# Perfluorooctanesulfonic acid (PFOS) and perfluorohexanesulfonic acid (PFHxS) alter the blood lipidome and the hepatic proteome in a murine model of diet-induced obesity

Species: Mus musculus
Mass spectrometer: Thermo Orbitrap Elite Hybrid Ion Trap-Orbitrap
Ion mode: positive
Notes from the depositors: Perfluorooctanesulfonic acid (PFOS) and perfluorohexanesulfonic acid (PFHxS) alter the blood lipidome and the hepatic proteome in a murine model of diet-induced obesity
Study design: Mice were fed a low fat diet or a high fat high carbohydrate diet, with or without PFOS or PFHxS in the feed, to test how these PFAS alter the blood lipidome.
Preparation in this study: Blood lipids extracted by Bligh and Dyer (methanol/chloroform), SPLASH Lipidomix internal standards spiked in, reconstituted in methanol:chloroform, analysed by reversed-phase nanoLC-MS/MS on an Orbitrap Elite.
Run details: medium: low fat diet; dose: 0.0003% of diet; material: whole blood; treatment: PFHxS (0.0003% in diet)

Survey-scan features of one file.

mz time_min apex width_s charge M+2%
539.209 2.03 3.5e5 45 - -
850.554 2.03 2.4e5 36 - -
675.440 2.03 1.9e5 14 - -
534.254 2.03 1.8e5 32 - -
649.145 2.03 1.5e5 22 - -
432.280 2.03 1.3e5 18 - -
546.353 2.08 1.4e6 35 1 -
545.079 2.08 7.4e5 32 1 26
532.384 2.08 3.6e5 11 - -
576.410 2.08 3.5e5 11 - -
488.358 2.08 2.2e5 11 - -
449.287 2.08 1.9e5 11 - -
493.314 2.08 1.7e5 15 - -
405.261 2.08 1.4e5 15 - -
527.158 2.15 4.9e5 36 - -
437.193 2.15 1.2e5 19 - -
437.235 2.15 9.9e4 16 - -
426.109 2.22 2.0e6 19 - -
781.129 2.22 3.3e5 12 1 47
1093.234 2.22 2.2e5 16 1 89
428.106 2.22 2.0e5 16 - -
871.178 2.22 1.6e5 12 - -
433.082 2.22 1.5e5 22 - -
356.070 2.28 9.2e6 15 - -
357.067 2.28 5.0e6 15 - -
501.086 2.28 1.1e6 15 1 -
575.104 2.28 1.0e6 19 1 25
395.062 2.28 8.5e5 19 - -
365.105 2.28 6.2e5 19 - -
359.063 2.28 1.9e5 15 - -
400.248 2.28 1.7e5 19 - -
351.091 2.28 1.6e5 11 - -
427.068 2.28 1.4e5 15 - -
506.359 2.28 6.3e4 15 - -
414.215 2.35 1.6e6 19 1 5
478.329 2.35 8.7e4 16 - -
366.109 2.77 7.3e4 20 1 -
353.013 2.77 2.8e4 20 1 -
528.161 2.81 4.5e4 25 1 2
689.210 2.81 3.7e4 29 1 7
393.297 2.81 3.5e4 22 1 -
850.251 2.99 1.2e5 13 1 58
855.206 3.03 2.6e4 21 1 53
536.165 3.10 3.3e4 17 1 24
503.108 3.10 2.8e4 53 1 22
467.102 3.10 2.5e4 34 - -
610.184 3.10 2.0e4 25 1 29
815.214 3.24 4.1e4 22 1 54
850.251 4.48 3.5e4 16 1 57
815.214 4.53 1.6e4 19 1 50
467.102 4.57 1.2e4 84 1 19
850.251 4.99 2.5e4 6 1 54
815.214 4.99 1.4e4 6 - -
560.328 20.98 1.3e4 12 1 5
565.283 21.04 1.3e4 12 1 6
543.301 21.04 1.2e4 12 1 -
604.354 21.65 2.8e4 12 1 6
587.327 21.65 2.3e4 10 1 6
609.309 21.65 1.8e4 15 1 5
564.359 21.76 1.8e4 10 1 4
547.332 21.76 1.3e4 10 1 6
648.380 22.21 3.9e4 13 1 6
631.354 22.21 2.2e4 13 1 6
653.335 22.21 1.8e4 11 1 8
608.385 22.29 1.9e4 11 1 -
445.120 22.42 6.6e4 1190 1 3
519.139 22.44 3.1e4 946 1 -
697.362 22.67 1.2e4 12 1 7
692.406 22.71 2.5e4 12 1 8
652.411 22.84 1.2e4 12 1 8
736.433 23.19 1.5e4 12 1 9
545.317 24.59 1.2e4 16 2 -
567.330 24.86 1.8e4 16 2 -
575.843 24.86 1.3e4 12 2 -
597.856 25.14 1.4e4 15 2 -
589.343 25.16 1.9e4 17 2 -
619.870 25.38 1.7e4 14 2 -
611.356 25.41 2.4e4 14 2 -
633.369 25.66 2.2e4 14 2 -
641.883 25.66 1.3e4 14 2 -
655.382 25.88 1.6e4 14 2 -
462.147 28.03 1.4e4 758 - -
523.114 30.13 1.4e4 15 1 6
447.117 32.89 1.3e4 1180 - -
503.108 33.07 3.4e4 271 1 26
536.165 33.07 3.2e4 460 1 -
610.184 33.07 2.1e4 269 1 29
467.102 33.43 5.3e4 67 1 17
393.298 33.53 4.1e4 28 1 2
375.215 33.58 1.7e4 28 - -
361.025 33.74 1.4e4 80 - -
455.225 33.74 1.4e4 10 1 -
415.051 33.81 4.9e4 24 1 11
359.028 33.85 8.9e4 108 1 -
361.235 33.97 1.8e4 143 1 -
437.193 34.03 1.8e4 106 1 -
389.251 34.03 1.2e4 21 1 21
441.152 34.13 2.9e4 8 1 -
413.073 34.17 4.7e4 141 - -
358.249 34.21 3.0e4 36 1 -
421.256 34.21 2.0e4 10 1 -
400.984 34.27 7.9e4 144 1 15
393.286 34.27 4.6e4 21 - -
463.130 34.27 1.4e4 17 1 15
405.203 34.38 5.8e4 33 1 -
427.185 34.43 2.6e5 27 1 1
411.093 34.47 7.0e5 142 1 17
425.157 34.58 5.2e4 17 1 -
485.112 34.62 5.2e5 130 1 22
414.090 34.62 1.5e4 122 - -
561.109 34.68 1.3e4 141 1 28
559.130 34.95 1.7e5 99 1 18
415.036 34.99 1.5e5 158 1 19
415.051 35.10 3.8e4 14 1 11
633.148 35.15 1.2e4 80 1 28
355.070 35.20 1.2e6 103 1 19
533.096 35.35 1.5e4 16 1 -
425.157 35.41 8.7e4 13 1 -
427.192 35.41 8.1e4 13 1 -
409.162 35.51 2.2e5 12 1 -
387.180 35.51 1.2e4 12 - -
358.066 35.61 2.3e4 101 - -
398.241 35.91 2.8e6 159 1 3
376.259 36.02 8.0e6 96 1 3
773.492 36.02 1.4e5 10 1 9
393.286 36.02 9.8e4 15 1 2
751.510 36.02 9.3e4 10 1 9
768.536 36.02 3.1e4 15 1 11
395.232 36.02 2.1e4 10 2 -
414.215 36.06 2.1e4 77 1 8
419.240 36.11 2.3e5 12 1 2
485.113 36.33 6.7e5 156 1 24
506.360 36.33 1.1e5 85 1 3
381.280 36.33 1.7e4 93 1 -
487.092 36.41 1.5e5 106 1 13
524.371 36.41 8.8e4 131 1 3
423.142 36.41 3.6e4 17 1 -
478.329 36.41 1.5e4 79 1 -
513.230 36.48 1.0e5 13 1 -
411.121 36.48 4.1e4 16 1 -
409.176 36.60 1.9e6 16 1 2
387.194 36.60 8.5e5 16 1 2
461.212 36.60 2.9e4 11 1 -
773.377 36.60 1.6e4 11 - -
453.173 36.67 8.1e4 13 1 -
437.193 36.74 2.1e5 14 1 -
413.091 36.74 1.1e5 93 1 -
390.275 36.74 5.5e4 14 1 -
415.211 36.74 2.2e4 14 - -
412.257 36.74 1.6e4 14 - -
413.074 36.83 1.7e5 60 1 11
411.094 36.88 6.6e5 99 1 -
373.256 36.88 2.5e4 16 - -
381.261 36.96 2.2e4 20 1 -
539.210 37.11 4.8e5 14 1 3
534.254 37.11 3.2e4 14 - -
489.070 37.11 2.7e4 74 1 15
392.293 37.11 1.9e4 93 - -
517.227 37.11 1.9e4 14 - -
399.058 37.11 1.2e4 73 1 -
359.239 37.18 7.6e4 17 1 -
599.266 37.18 2.2e4 17 - -
427.118 37.18 1.9e4 19 1 -
399.123 37.18 1.3e4 17 1 -
760.584 37.26 3.3e5 158 1 9
786.599 37.26 5.4e4 159 1 10
782.565 37.26 2.9e4 147 1 -
402.964 37.26 2.6e4 168 - -
734.568 37.26 1.2e4 158 - -
758.568 37.34 2.4e4 161 - -
625.245 37.63 6.5e4 13 1 -
418.995 37.63 1.4e4 147 1 19
357.278 37.80 4.6e4 13 1 -
415.282 37.80 3.8e4 15 1 -
633.149 37.88 2.5e4 169 1 28
489.055 37.94 1.0e5 118 - -
491.052 37.94 2.0e4 63 - -
753.612 37.94 1.9e4 161 - -
352.340 37.94 1.9e4 64 1 -
563.074 37.94 1.7e4 63 - -
490.055 38.12 3.2e4 58 - -
394.162 38.12 1.8e4 15 1 -
554.175 38.79 1.4e4 83 - -
559.131 38.86 6.6e5 91 1 33
519.138 38.97 2.6e4 89 - -
577.133 39.16 2.5e4 11 1 -
405.262 39.44 1.9e4 14 1 -
361.234 39.44 1.5e4 14 1 -
411.094 39.52 1.1e6 18 1 20
561.111 40.16 6.0e4 44 1 -
563.107 40.44 1.2e4 10 1 9
469.081 40.69 3.4e4 26 1 15
359.028 40.87 1.5e5 132 - -
361.024 40.87 2.2e4 125 1 -
360.027 40.94 2.7e4 120 - -
383.141 40.94 1.2e4 12 1 -
889.232 41.12 3.0e4 11 1 66
445.120 41.14 5.0e5 11 1 22
400.985 41.24 2.6e5 209 - -
432.086 41.24 1.1e5 21 - -
1040.268 41.24 4.7e4 201 - -
469.081 41.24 2.5e4 14 1 13
489.055 41.30 1.3e5 22 1 -
352.340 41.30 6.7e4 16 1 2
401.985 41.37 7.2e4 118 1 11
402.982 41.41 5.0e4 181 1 5
460.951 41.41 1.6e4 192 - -
525.179 41.67 2.5e4 13 1 -
637.304 41.67 2.4e4 13 1 -
581.242 41.67 1.4e4 13 1 -
1038.271 41.89 8.9e4 199 1 -
469.313 42.00 2.9e4 11 1 -
425.288 42.18 1.4e4 10 1 -
633.150 42.35 9.1e4 24 1 -
373.098 42.52 2.1e5 34 - -
359.063 42.52 9.0e4 246 - -
374.097 42.52 2.4e4 30 1 4
559.131 42.56 1.8e5 16 1 19
359.069 42.56 1.3e4 89 - -
432.086 43.16 2.1e5 37 - -
760.584 43.16 1.4e5 41 1 9
475.003 43.16 1.3e5 53 1 -
352.340 43.16 1.2e5 38 1 1
418.034 43.16 2.5e4 51 - -
786.599 43.16 2.4e4 43 1 13
709.147 43.16 2.0e4 34 1 36
639.627 43.16 2.0e4 37 1 -
369.352 43.16 1.8e4 32 1 -
765.155 43.16 1.3e4 47 1 44
469.081 43.21 4.3e4 14 1 15
543.099 43.37 2.3e4 16 1 19
856.206 43.97 1.3e4 46 - -
445.120 44.46 5.7e5 35 1 20
358.067 44.46 4.4e5 254 - -
633.150 44.46 4.1e5 75 1 28
373.098 44.46 2.0e5 32 1 4
577.125 44.46 2.8e4 133 - -
374.097 44.46 2.1e4 35 1 -
855.205 44.59 2.1e4 30 - -
578.126 44.59 1.2e4 133 - -
760.584 44.66 1.6e5 30 1 8
543.099 44.66 7.1e4 25 1 15
786.599 44.66 2.5e4 30 1 12
369.351 44.66 2.1e4 27 1 -
639.627 44.66 1.8e4 27 1 -
765.154 44.66 1.2e4 25 1 48
446.120 45.19 2.4e5 37 - -
447.117 45.19 1.3e5 25 1 5
783.165 45.27 1.3e4 50 1 -
543.099 45.57 5.3e4 30 1 18
483.132 45.72 1.4e4 32 - -
352.340 45.84 1.4e5 49 - -
521.117 45.90 1.3e4 48 - -
684.202 45.99 2.7e5 46 1 38
689.157 45.99 6.6e4 34 1 31
855.204 45.99 1.9e4 56 1 54
381.298 46.71 1.8e4 19 1 -
445.120 47.27 1.6e6 23 1 21
707.168 47.27 6.9e5 76 1 38
667.175 47.27 3.6e5 27 1 32
651.144 47.27 2.0e5 55 1 31
373.098 47.27 2.0e5 27 - -
702.212 47.27 1.2e5 23 1 32
360.027 47.27 9.2e4 52 - -
361.025 47.27 7.3e4 52 - -
374.097 47.27 2.5e4 22 - -
449.113 47.27 1.8e4 23 - -
463.130 47.27 1.2e4 23 1 25
612.162 47.48 2.0e4 37 1 39
684.202 47.55 2.9e5 50 - -
689.156 47.55 4.2e4 50 1 -
924.268 47.75 1.7e5 41 1 63
1079.260 47.75 1.8e4 124 - -
1073.306 47.75 1.6e4 46 1 49
685.433 47.95 1.6e4 99 - -
495.266 48.16 8.8e4 83 1 -
857.184 48.41 2.1e4 52 1 54
617.117 48.99 9.0e4 124 1 27
439.203 48.99 2.0e4 98 - -
650.177 48.99 1.4e4 27 1 -
965.249 49.06 1.9e6 122 1 -
358.067 49.06 1.1e6 115 - -
663.452 49.06 3.5e5 59 1 10
949.217 49.06 1.1e5 115 1 -
402.982 49.06 1.1e5 119 - -
764.572 49.06 1.1e5 75 1 16
607.390 49.06 1.0e5 79 1 8
595.137 49.06 8.3e4 47 1 32
505.088 49.06 6.5e4 24 1 -
551.327 49.06 5.9e4 115 1 -
418.033 49.46 1.3e5 134 - -
355.333 49.46 1.3e4 52 - -
415.037 49.66 3.8e6 134 1 21
399.006 49.66 4.7e4 119 1 -
355.070 49.73 2.7e7 119 1 22
400.985 49.73 7.4e5 111 - -
359.063 49.73 2.2e5 115 - -
369.122 49.73 1.7e5 96 1 -
402.964 49.73 9.1e4 104 - -
419.031 49.73 5.8e4 107 1 -
427.922 49.73 2.6e4 103 - -
534.969 49.73 1.8e4 123 1 42
354.191 49.73 1.7e4 37 - -
354.194 49.80 1.8e4 99 - -
417.040 49.87 6.6e4 68 - -
551.018 49.87 2.0e4 72 1 -
963.250 49.94 2.4e6 115 1 -
489.056 49.94 1.1e6 130 1 18
373.098 49.94 6.2e5 83 - -
967.247 49.94 4.7e5 115 1 17
947.218 49.94 1.3e5 92 1 -
359.069 49.94 5.4e4 92 - -
1260.325 49.94 4.1e4 83 1 78
536.164 49.94 3.6e4 67 - -
550.021 49.94 3.2e4 111 - -
375.095 49.94 3.1e4 83 - -
460.951 49.94 3.0e4 115 - -
358.048 49.94 2.7e4 51 - -
951.216 49.94 2.6e4 56 - -
369.351 49.94 2.6e4 124 - -
403.963 49.94 2.5e4 111 - -
478.190 49.94 1.4e4 75 - -
404.979 49.94 1.2e4 52 - -
428.618 49.94 1.2e4 37 - -
429.089 50.01 5.5e7 91 1 30
359.028 50.01 2.4e6 71 1 14
433.082 50.01 7.4e5 91 - -
367.992 50.01 2.2e5 83 1 -
1186.306 50.01 1.9e5 71 - -
475.003 50.01 1.8e5 130 1 22
418.996 50.01 1.8e5 83 1 -
401.984 50.01 1.7e5 115 - -
373.081 50.01 8.3e4 119 1 19
1189.303 50.01 7.6e4 75 - -
413.058 50.01 5.7e4 75 1 -
362.024 50.01 4.8e4 67 - -
360.062 50.01 2.4e4 123 - -
403.981 50.01 2.3e4 111 - -
435.078 50.01 2.3e4 99 - -
404.961 50.01 1.9e4 111 - -
428.562 50.01 1.9e4 31 - -
428.515 50.01 1.5e4 36 - -
354.337 50.01 1.5e4 112 - -
429.667 50.01 1.4e4 36 - -
429.619 50.01 1.4e4 41 - -
428.435 50.01 1.2e4 40 - -
449.114 50.07 1.9e5 63 1 -
382.044 50.07 7.6e4 67 1 18
374.097 50.07 7.2e4 106 1 -
369.086 50.07 1.3e4 107 - -
429.561 50.14 1.6e4 23 - -
429.500 50.14 1.4e4 52 - -
398.386 50.14 1.3e4 107 - -
445.120 50.20 1.6e7 63 1 26
369.989 50.20 3.3e4 83 - -
361.031 50.20 2.8e4 36 - -
1263.324 50.20 2.2e4 83 - -
1191.303 50.20 1.8e4 48 - -
363.022 50.20 1.8e4 63 - -
429.594 50.20 1.8e4 63 - -
429.658 50.20 1.6e4 32 - -
729.140 50.20 1.5e4 80 - -
428.390 50.20 1.5e4 28 - -
429.789 50.20 1.4e4 36 - -
360.067 50.20 1.4e4 80 - -
429.515 50.20 1.3e4 51 - -
434.082 50.26 9.0e4 91 1 -
368.425 50.26 2.8e4 71 1 -
414.064 50.26 2.6e4 80 - -
374.102 50.26 2.3e4 40 - -
428.571 50.26 1.6e4 48 - -
429.480 50.26 1.5e4 27 - -
429.613 50.26 1.4e4 36 - -
899.174 50.26 1.2e4 51 - -
397.383 50.33 3.5e4 95 - -
352.340 50.40 6.4e5 60 1 -
427.925 50.40 3.0e4 42 - -
429.438 50.40 2.0e4 52 - -
428.738 50.40 1.9e4 63 - -
472.097 50.40 1.3e4 62 - -
889.233 50.53 1.6e7 55 1 79
577.126 50.53 4.9e6 67 1 27
593.157 50.53 3.4e6 23 1 27
651.145 50.53 1.5e6 23 1 30
873.201 50.53 1.3e6 23 1 62
1003.242 50.53 1.0e6 55 1 71
815.212 50.53 5.7e5 71 1 55
1111.287 50.53 5.5e5 71 1 98
1037.268 50.53 4.5e5 71 1 83
563.073 50.53 3.3e5 91 1 25
667.176 50.53 2.4e5 23 1 32
1187.305 50.53 1.8e5 83 1 -
1185.306 50.53 1.7e5 83 - -
447.100 50.53 1.6e5 75 1 27
637.092 50.53 1.6e5 71 1 31
579.106 50.53 1.3e5 23 1 28
799.180 50.53 9.6e4 23 1 43
850.249 50.53 8.2e4 27 1 48
549.021 50.53 8.0e4 115 - -
537.535 50.53 8.0e4 63 1 -
